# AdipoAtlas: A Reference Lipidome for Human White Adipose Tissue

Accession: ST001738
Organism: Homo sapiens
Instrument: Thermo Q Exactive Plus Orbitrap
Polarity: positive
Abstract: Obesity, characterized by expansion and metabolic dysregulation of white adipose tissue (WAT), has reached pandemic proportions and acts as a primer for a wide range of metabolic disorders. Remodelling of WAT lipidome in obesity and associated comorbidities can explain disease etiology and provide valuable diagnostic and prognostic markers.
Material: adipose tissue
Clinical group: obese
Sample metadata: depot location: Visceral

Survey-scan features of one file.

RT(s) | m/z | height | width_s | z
1471 | 216.923 | 7.9e5 | 19 | -
1472 | 118.065 | 1.8e6 | 17 | -
1472 | 158.964 | 9.0e5 | 21 | -
1473 | 159.011 | 3.0e6 | 11 | -
1473 | 149.023 | 2.6e6 | 29 | -
1473 | 159.030 | 1.1e6 | 7 | -
1474 | 923.745 | 1.9e6 | 8 | 1
1474 | 121.123 | 1.8e6 | 4 | -
1474 | 170.066 | 7.2e5 | 72 | -
1475 | 102.092 | 3.8e6 | 19 | -
1475 | 100.311 | 1.6e6 | 8 | -
1475 | 100.422 | 1.0e6 | 9 | -
1475 | 146.980 | 1.4e6 | 7 | 1
1476 | 910.781 | 1.7e6 | 9 | 1
1477 | 100.311 | 9.4e5 | 4 | -
1478 | 200.074 | 6.5e5 | 462 | -
1479 | 160.023 | 9.0e5 | 38 | -
1480 | 102.092 | 2.5e6 | 7 | -
1480 | 907.832 | 2.3e6 | 10 | -
1480 | 144.982 | 2.2e6 | 4 | -
1480 | 100.312 | 3.1e6 | 7 | 3
1480 | 100.423 | 2.2e6 | 11 | -
1481 | 141.000 | 5.4e6 | 7 | -
1481 | 930.840 | 8.2e5 | 12 | -
1482 | 949.743 | 8.2e5 | 12 | -
1482 | 100.535 | 6.3e5 | 12 | -
1482 | 100.312 | 3.5e6 | 7 | -
1482 | 100.422 | 8.0e5 | 8 | -
1483 | 214.084 | 2.1e6 | 6 | -
1484 | 928.832 | 3.6e6 | 11 | 1
1484 | 603.534 | 1.1e6 | 12 | -
1484 | 874.785 | 1.0e6 | 3 | -
1484 | 848.769 | 6.4e5 | 2 | 1
1484 | 159.011 | 2.8e6 | 4 | -
1485 | 121.122 | 1.9e6 | 11 | -
1486 | 897.730 | 2.2e6 | 18 | 1
1486 | 577.518 | 2.0e6 | 9 | 1
1486 | 876.845 | 1.2e6 | 3 | -
1488 | 214.084 | 1.8e6 | 8 | -
1489 | 159.011 | 3.0e6 | 5 | -
1489 | 177.055 | 2.4e6 | 11 | -
1490 | 144.982 | 2.5e6 | 3 | -
1491 | 855.740 | 5.7e6 | 12 | 1
1491 | 102.092 | 3.5e6 | 11 | -
1491 | 871.714 | 1.2e6 | 12 | -
1491 | 551.503 | 7.6e5 | 17 | -
1491 | 223.096 | 1.2e6 | 13 | -
1492 | 141.000 | 5.4e6 | 7 | -
1492 | 825.773 | 4.8e6 | 10 | 1
1492 | 872.718 | 6.1e5 | 12 | -
1493 | 214.084 | 2.0e6 | 15 | -
1493 | 177.055 | 2.7e6 | 4 | -
1494 | 829.725 | 1.6e6 | 8 | 1
1494 | 1132.314 | 6.4e5 | 10 | -
1494 | 144.982 | 2.8e6 | 6 | -
1495 | 223.096 | 1.4e6 | 5 | -
1496 | 1131.314 | 1.2e6 | 15 | -
1496 | 214.085 | 1.8e6 | 7 | -
1496 | 1131.814 | 7.3e5 | 16 | 1
1497 | 114.092 | 1.5e6 | 39 | -
1497 | 214.098 | 6.6e5 | 7 | -
1498 | 1128.816 | 1.2e6 | 16 | 2
1498 | 218.084 | 7.1e5 | 367 | -
1498 | 916.832 | 6.7e5 | 13 | 1
1499 | 144.982 | 2.7e6 | 4 | -
1499 | 223.096 | 1.4e6 | 4 | -
1500 | 141.000 | 5.4e6 | 5 | -
1501 | 177.055 | 2.6e6 | 2 | -
1502 | 144.982 | 2.9e6 | 4 | -
1503 | 102.092 | 4.1e6 | 9 | 1
1503 | 895.772 | 1.7e6 | 11 | 1
1503 | 223.096 | 1.4e6 | 3 | -
1503 | 177.055 | 2.9e6 | 7 | -
1503 | 890.816 | 2.8e6 | 17 | 1
1504 | 189.097 | 7.6e5 | 40 | -
1504 | 145.017 | 6.6e5 | 36 | -
1507 | 874.785 | 5.9e5 | 3 | 1
1507 | 864.801 | 1.8e6 | 21 | 1
1507 | 869.756 | 1.1e6 | 17 | 1
1508 | 223.096 | 1.5e6 | 6 | -
1509 | 141.000 | 5.9e6 | 11 | -
1509 | 149.023 | 2.8e6 | 21 | -
1509 | 118.065 | 1.7e6 | 23 | -
1510 | 159.011 | 3.2e6 | 21 | -
1510 | 226.951 | 4.1e6 | 35 | -
1510 | 146.980 | 1.4e6 | 32 | -
1512 | 118.065 | 1.8e6 | 11 | -
1512 | 217.089 | 1.5e6 | 116 | -
1512 | 146.980 | 1.4e6 | 4 | -
1513 | 159.011 | 3.1e6 | 4 | -
1513 | 114.092 | 1.5e6 | 17 | -
1513 | 159.030 | 1.3e6 | 26 | -
1513 | 223.096 | 1.4e6 | 6 | -
1513 | 158.154 | 8.8e5 | 24 | -
1514 | 102.092 | 4.0e6 | 5 | -
1517 | 160.023 | 8.5e5 | 9 | 1
1517 | 149.023 | 2.4e6 | 12 | -
1517 | 935.803 | 2.2e6 | 11 | 1
1517 | 223.096 | 1.4e6 | 6 | -
1517 | 932.854 | 7.4e5 | 12 | -
1517 | 951.777 | 7.0e5 | 8 | -
1518 | 144.982 | 3.0e6 | 7 | -
1518 | 159.011 | 3.1e6 | 7 | -
1518 | 114.092 | 1.4e6 | 3 | -
1519 | 930.848 | 3.3e6 | 12 | 1
1520 | 144.982 | 2.9e6 | 5 | -
1520 | 114.092 | 1.4e6 | 3 | -
1521 | 159.011 | 3.0e6 | 2 | -
1521 | 102.092 | 3.0e6 | 6 | -
1522 | 177.055 | 3.2e6 | 5 | -
1522 | 170.066 | 7.2e5 | 36 | 1
1523 | 121.123 | 2.2e6 | 25 | -
1523 | 911.794 | 1.5e6 | 12 | -
1523 | 177.055 | 2.8e6 | 3 | -
1524 | 118.065 | 1.7e6 | 38 | -
1525 | 144.982 | 3.1e6 | 4 | -
1526 | 925.761 | 1.8e6 | 13 | 1
1526 | 100.536 | 8.8e5 | 10 | -
1527 | 102.092 | 4.0e6 | 4 | -
1528 | 145.017 | 7.2e5 | 21 | -
1529 | 141.000 | 6.0e6 | 4 | -
1529 | 177.055 | 2.8e6 | 7 | -
1529 | 149.023 | 2.6e6 | 9 | -
1529 | 214.084 | 1.9e6 | 13 | -
1530 | 144.982 | 3.0e6 | 6 | -
1530 | 114.092 | 1.5e6 | 14 | -
1530 | 885.778 | 9.2e5 | 14 | -
1531 | 159.030 | 1.0e6 | 2 | -
1531 | 223.096 | 1.5e6 | 5 | -
1531 | 145.017 | 6.9e5 | 4 | -
1532 | 159.011 | 3.2e6 | 18 | -
1533 | 883.772 | 4.8e6 | 13 | 1
1533 | 102.092 | 3.1e6 | 8 | -
1533 | 899.746 | 1.2e6 | 13 | 1
1534 | 214.096 | 1.4e6 | 5 | -
1535 | 141.000 | 5.5e6 | 6 | -
1536 | 852.801 | 2.1e6 | 11 | 1
1536 | 857.756 | 8.2e5 | 12 | 1
1537 | 100.076 | 5.8e6 | 4 | -
1537 | 146.980 | 1.6e6 | 27 | -
1537 | 158.154 | 8.7e5 | 69 | -
1537 | 102.092 | 1.6e6 | 2 | -
1538 | 149.023 | 2.6e6 | 5 | -
1539 | 144.982 | 3.2e6 | 7 | -
1539 | 114.092 | 1.5e6 | 6 | -
1539 | 159.030 | 1.3e6 | 12 | -
1540 | 102.092 | 2.9e6 | 4 | -
1540 | 214.085 | 2.2e6 | 22 | -
1540 | 223.096 | 1.4e6 | 8 | -
1540 | 214.098 | 7.9e5 | 4 | 1
1541 | 144.982 | 3.2e6 | 3 | -
1543 | 141.000 | 4.9e6 | 2 | -
1543 | 149.023 | 2.5e6 | 3 | -
1544 | 144.982 | 3.2e6 | 2 | -
1544 | 146.980 | 1.7e6 | 9 | -
1544 | 114.092 | 1.5e6 | 7 | -
1544 | 223.096 | 1.4e6 | 7 | -
1545 | 100.076 | 6.2e6 | 3 | -
1545 | 102.092 | 3.1e6 | 10 | -
1547 | 159.030 | 1.3e6 | 13 | -
1548 | 144.982 | 3.2e6 | 4 | -
1549 | 121.123 | 2.0e6 | 8 | -
1550 | 144.982 | 3.2e6 | 4 | -
1550 | 149.023 | 2.6e6 | 3 | -
1550 | 215.089 | 1.6e6 | 6 | -
1550 | 158.964 | 1.1e6 | 128 | -
1552 | 177.055 | 3.0e6 | 22 | -
1552 | 141.000 | 5.7e6 | 5 | -
1552 | 223.096 | 1.5e6 | 8 | -
1552 | 145.017 | 7.5e5 | 17 | -
1553 | 217.089 | 1.5e6 | 10 | -
1554 | 149.023 | 2.7e6 | 7 | -
1556 | 144.982 | 3.2e6 | 3 | -
1557 | 114.092 | 1.4e6 | 3 | -
1557 | 170.066 | 7.7e5 | 36 | -
1558 | 160.023 | 9.4e5 | 4 | -
1559 | 144.982 | 3.3e6 | 3 | -
1559 | 223.096 | 1.5e6 | 5 | -
1560 | 141.000 | 5.7e6 | 8 | -
1561 | 121.123 | 1.8e6 | 10 | -
1561 | 177.055 | 3.0e6 | 10 | -
1562 | 159.011 | 3.1e6 | 6 | -
1562 | 102.092 | 2.6e6 | 8 | -
1562 | 118.065 | 1.6e6 | 3 | -
1562 | 1165.825 | 1.1e6 | 19 | 2
1563 | 141.000 | 5.6e6 | 4 | -
1563 | 144.982 | 3.3e6 | 5 | -
1563 | 216.923 | 9.9e5 | 103 | -
1565 | 159.011 | 3.0e6 | 5 | -
1565 | 223.096 | 1.6e6 | 7 | -
1565 | 103.956 | 6.1e5 | 21 | -
1566 | 145.017 | 8.0e5 | 20 | -
1566 | 118.065 | 1.6e6 | 16 | -
1567 | 125.986 | 8.3e5 | 5 | -
1567 | 170.066 | 7.2e5 | 9 | -
1567 | 101.080 | 6.5e5 | 46 | -
1569 | 177.055 | 2.9e6 | 8 | -
1569 | 144.982 | 3.2e6 | 5 | -
1569 | 114.092 | 1.5e6 | 8 | -
1570 | 932.863 | 8.3e5 | 15 | 1
